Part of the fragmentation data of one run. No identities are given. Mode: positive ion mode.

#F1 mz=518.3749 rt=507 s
above 50% of base peak: m/z 361.192
15-50%: m/z 417.254 305.130 362.195
below 15%: m/z 418.256 473.315 363.197 306.135 249.070 419.254

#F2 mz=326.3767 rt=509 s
above 50% of base peak: m/z 326.376
15-50%: m/z 284.292
below 15%: m/z 324.328 184.073 283.103 97.067 111.086 298.265 201.197 119.084

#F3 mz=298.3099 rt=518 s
above 50% of base peak: m/z 298.309
below 15%: m/z 266.994 283.034 225.044 182.826 112.121 280.302 177.019 135.108 198.088

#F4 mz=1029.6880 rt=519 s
above 50% of base peak: m/z 941.598 1029.690
15-50%: m/z 942.605 629.367 335.215 781.484 643.382 333.205 627.385 853.501

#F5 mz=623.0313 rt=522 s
above 50% of base peak: m/z 540.005 623.031
15-50%: m/z 477.989 558.016 475.991 393.969 455.986 413.975
below 15%: m/z 331.954 541.008

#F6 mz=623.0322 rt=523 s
above 50% of base peak: m/z 540.005 623.031
15-50%: m/z 477.988 558.015 393.971 475.992 455.986 415.973
below 15%: m/z 413.975 541.009

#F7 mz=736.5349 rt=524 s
above 50% of base peak: m/z 736.533
below 15%: m/z 734.502 184.082 597.480 310.308 233.195 253.135 469.369 733.528 185.131

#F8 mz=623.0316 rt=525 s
above 50% of base peak: m/z 623.031 540.006
15-50%: m/z 477.988 558.017 393.970 475.994 455.985
below 15%: m/z 413.976 415.970 541.009

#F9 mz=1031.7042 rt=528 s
above 50% of base peak: m/z 1031.703 943.612 944.628
15-50%: m/z 629.375 755.470 783.529 333.206 335.213 813.583 389.228

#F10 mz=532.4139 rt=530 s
above 50% of base peak: m/z 277.120 284.336 319.178
15-50%: m/z 365.171 253.046 106.072 225.141 97.112 375.215 363.176

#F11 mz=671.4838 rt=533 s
above 50% of base peak: m/z 184.075
15-50%: m/z 583.403
below 15%: m/z 542.395 431.273 584.398 209.123 445.301 671.487 263.162 337.271

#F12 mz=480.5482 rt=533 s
above 50% of base peak: m/z 480.548
below 15%: m/z 284.325 478.531 109.057 109.106 228.274 340.386 124.081 96.099 109.086

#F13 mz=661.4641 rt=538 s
above 50% of base peak: m/z 206.190
15-50%: m/z 501.483 661.468 659.471 234.219 500.482 207.196 489.352
below 15%: m/z 493.398 495.263

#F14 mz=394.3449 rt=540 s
above 50% of base peak: m/z 394.345
15-50%: m/z 134.098
below 15%: m/z 322.255 323.263 268.179 135.105 269.188 149.029 200.237 296.327

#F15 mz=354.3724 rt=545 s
above 50% of base peak: m/z 354.372
below 15%: m/z 352.360 313.330 128.108 109.107 254.284 156.147 111.122 107.095 298.331

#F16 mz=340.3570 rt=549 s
above 50% of base peak: m/z 340.357
below 15%: m/z 338.341

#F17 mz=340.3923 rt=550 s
above 50% of base peak: m/z 340.393
below 15%: m/z 338.341

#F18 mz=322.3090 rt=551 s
above 50% of base peak: m/z 322.311
below 15%: m/z 111.109 185.207 176.150 303.132 151.099

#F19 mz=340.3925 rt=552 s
above 50% of base peak: m/z 340.392
below 15%: m/z 338.341

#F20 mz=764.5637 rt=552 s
above 50% of base peak: m/z 764.566
15-50%: m/z 184.076
below 15%: m/z 624.497 623.502 139.115 173.130 95.092 706.614 306.244 443.304

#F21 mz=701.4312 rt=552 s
above 50% of base peak: m/z 701.427
below 15%: m/z 355.073 167.059 359.026 699.550 529.386 135.118 184.072 342.408 250.168

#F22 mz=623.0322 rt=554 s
above 50% of base peak: m/z 540.005 623.033
15-50%: m/z 477.989 558.018 393.970 455.988 475.995 413.977 541.008
below 15%: m/z 415.970

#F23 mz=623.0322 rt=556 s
above 50% of base peak: m/z 540.005 623.033
15-50%: m/z 477.989 558.018 393.971 475.992 455.986
below 15%: m/z 413.975 331.955 541.009

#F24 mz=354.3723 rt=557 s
above 50% of base peak: m/z 354.372
below 15%: m/z 312.361 352.355 313.364 214.218 186.185 95.090 130.124 256.268 230.136

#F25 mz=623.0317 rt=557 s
above 50% of base peak: m/z 540.005 623.032
15-50%: m/z 477.988 558.018 475.994 393.969 455.987
below 15%: m/z 413.977 415.970 541.007

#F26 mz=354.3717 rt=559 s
above 50% of base peak: m/z 354.372
below 15%: m/z 352.354 312.364 256.265 200.205 284.302

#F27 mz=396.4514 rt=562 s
above 50% of base peak: m/z 396.456
below 15%: m/z 355.373 354.371 144.143 282.319 340.398 157.101 366.373 284.282 380.403

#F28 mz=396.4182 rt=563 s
above 50% of base peak: m/z 396.418
15-50%: m/z 144.141
below 15%: m/z 310.343 354.368 133.105 342.328 211.143 312.362 380.432 394.326

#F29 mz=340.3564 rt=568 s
above 50% of base peak: m/z 340.356
below 15%: m/z 322.345 323.350 97.106 111.122 338.340 98.104 112.116 242.252 294.314

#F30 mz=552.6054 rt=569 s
above 50% of base peak: m/z 552.605 550.596 296.327
15-50%: m/z 297.328
below 15%: m/z 534.595 356.390 300.318 272.291 268.298 121.103

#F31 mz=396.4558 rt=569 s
above 50% of base peak: m/z 396.451
below 15%: m/z 394.423 380.421 139.086 394.197 282.314 272.288 198.204 321.001 381.429

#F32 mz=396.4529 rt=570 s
above 50% of base peak: m/z 396.455
below 15%: m/z 284.332 394.398 144.177 228.275 380.427 256.298 95.095 102.095 130.129

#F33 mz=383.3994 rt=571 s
above 50% of base peak: m/z 383.398
15-50%: m/z 282.318 340.394 340.350 283.319
below 15%: m/z 296.326 300.322 284.334 341.359 98.104

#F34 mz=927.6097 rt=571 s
above 50% of base peak: m/z 927.607
below 15%: m/z 671.364 314.277 659.362 765.580 109.109 359.031 313.276 615.499 351.262

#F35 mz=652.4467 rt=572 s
above 50% of base peak: m/z 495.263
15-50%: m/z 551.331 439.201 496.263 607.392 552.334 649.754 608.398
below 15%: m/z 383.140 650.740

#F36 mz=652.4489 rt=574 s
above 50% of base peak: m/z 495.263
15-50%: m/z 551.333 607.392 439.198 552.320 649.738 496.274
below 15%: m/z 440.196 328.358 384.136

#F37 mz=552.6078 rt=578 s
above 50% of base peak: m/z 552.604 550.620 296.333
15-50%: m/z 297.332
below 15%: m/z 300.323 356.386 254.248 268.302 534.596 338.381

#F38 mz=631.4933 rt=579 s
above 50% of base peak: m/z 474.312 530.374
15-50%: m/z 418.249 586.438 475.318 531.380 587.440
below 15%: m/z 419.246 362.187 476.326

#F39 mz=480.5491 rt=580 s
above 50% of base peak: m/z 480.548
below 15%: m/z 256.297 321.325 123.114 293.120 407.840 109.061 314.228 303.106 151.080

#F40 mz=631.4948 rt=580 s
above 50% of base peak: m/z 474.313 530.374
15-50%: m/z 586.438 475.315 418.251 531.380
below 15%: m/z 587.443 532.376 419.253 362.185

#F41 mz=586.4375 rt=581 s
above 50% of base peak: m/z 474.312
15-50%: m/z 418.249 475.314 530.376 362.188
below 15%: m/z 419.251 531.376 586.436 306.124 476.318

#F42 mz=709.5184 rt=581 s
above 50% of base peak: m/z 124.091 474.314 530.374
15-50%: m/z 607.391 551.334 475.319 495.264 125.081
below 15%: m/z 531.379 586.434

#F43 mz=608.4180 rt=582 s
above 50% of base peak: m/z 608.419
15-50%: m/z 606.652
below 15%: m/z 267.265 328.354 352.386 270.310 282.316 604.593 551.633 284.331

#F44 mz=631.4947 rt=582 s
above 50% of base peak: m/z 474.312 530.374
15-50%: m/z 531.379 418.247 586.437 475.317
below 15%: m/z 587.448 362.191 419.257 532.378

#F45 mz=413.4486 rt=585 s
above 50% of base peak: m/z 394.439
15-50%: m/z 395.442
below 15%: m/z 368.384 369.387 100.118 411.437 161.138 300.341 337.359 109.072

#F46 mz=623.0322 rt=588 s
above 50% of base peak: m/z 623.033 540.003
15-50%: m/z 477.989 558.017 475.992 415.973 455.986 620.704 393.970 413.977

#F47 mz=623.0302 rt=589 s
above 50% of base peak: m/z 540.004 623.035
15-50%: m/z 477.990 558.015 393.971 475.992 541.009 300.326
below 15%: m/z 620.706 415.975

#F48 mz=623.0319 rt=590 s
above 50% of base peak: m/z 540.004 623.032
15-50%: m/z 477.990 558.021 300.324 393.974 475.992 455.987 620.706 289.942

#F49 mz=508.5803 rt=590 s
above 50% of base peak: m/z 508.580
15-50%: m/z 356.387
below 15%: m/z 357.390 256.296 284.331 338.376 282.276 506.571 197.127 341.267

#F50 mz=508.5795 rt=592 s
above 50% of base peak: m/z 508.580
15-50%: m/z 356.388
below 15%: m/z 338.377 357.387 256.300 284.329 340.395 506.556 282.278 339.383

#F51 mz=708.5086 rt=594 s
above 50% of base peak: m/z 551.328 495.265 439.200
15-50%: m/z 607.399 552.331 496.269 608.393 663.445 383.140
below 15%: m/z 440.212

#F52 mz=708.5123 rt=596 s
above 50% of base peak: m/z 551.323 495.263 439.204 607.387
15-50%: m/z 552.324 496.259 440.204 608.392
below 15%: m/z 663.450 664.456

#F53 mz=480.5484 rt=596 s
above 50% of base peak: m/z 480.547
below 15%: m/z 95.014 245.172 181.059 223.066 307.131

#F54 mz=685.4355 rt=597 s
above 50% of base peak: m/z 685.432
below 15%: m/z 629.366 423.204 291.147 630.383 110.085 283.273 299.216 282.275 219.054

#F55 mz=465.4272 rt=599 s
above 50% of base peak: m/z 465.424
below 15%: m/z 225.037 310.341 243.104 284.329 463.294 299.061 105.000 315.085 375.289

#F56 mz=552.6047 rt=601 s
above 50% of base peak: m/z 550.625 552.606
15-50%: m/z 296.329 550.544
below 15%: m/z 284.330 357.386 297.336 268.289 298.346 272.295

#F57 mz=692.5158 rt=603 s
above 50% of base peak: m/z 535.329 591.393
15-50%: m/z 536.337 592.399 647.457
below 15%: m/z 593.395 479.271 648.457 537.337 649.474

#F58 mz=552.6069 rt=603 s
above 50% of base peak: m/z 552.606 550.615 296.328
below 15%: m/z 267.268 534.589 300.323 356.388 297.329 550.532 357.395

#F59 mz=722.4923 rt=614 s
above 50% of base peak: m/z 685.435 495.264 551.327
15-50%: m/z 607.390 552.330 663.453 496.268 608.392
below 15%: m/z 439.202 664.456

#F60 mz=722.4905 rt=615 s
above 50% of base peak: m/z 685.434
15-50%: m/z 551.327 495.264 607.389 663.452 496.268 552.330
below 15%: m/z 608.393 439.203 664.457

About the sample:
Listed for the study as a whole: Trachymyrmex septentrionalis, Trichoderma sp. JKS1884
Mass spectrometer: maXis
Sample: treatment: PBS control; material: ants; extract: dichloromethane:methanol 2:1; time: day 2
Study: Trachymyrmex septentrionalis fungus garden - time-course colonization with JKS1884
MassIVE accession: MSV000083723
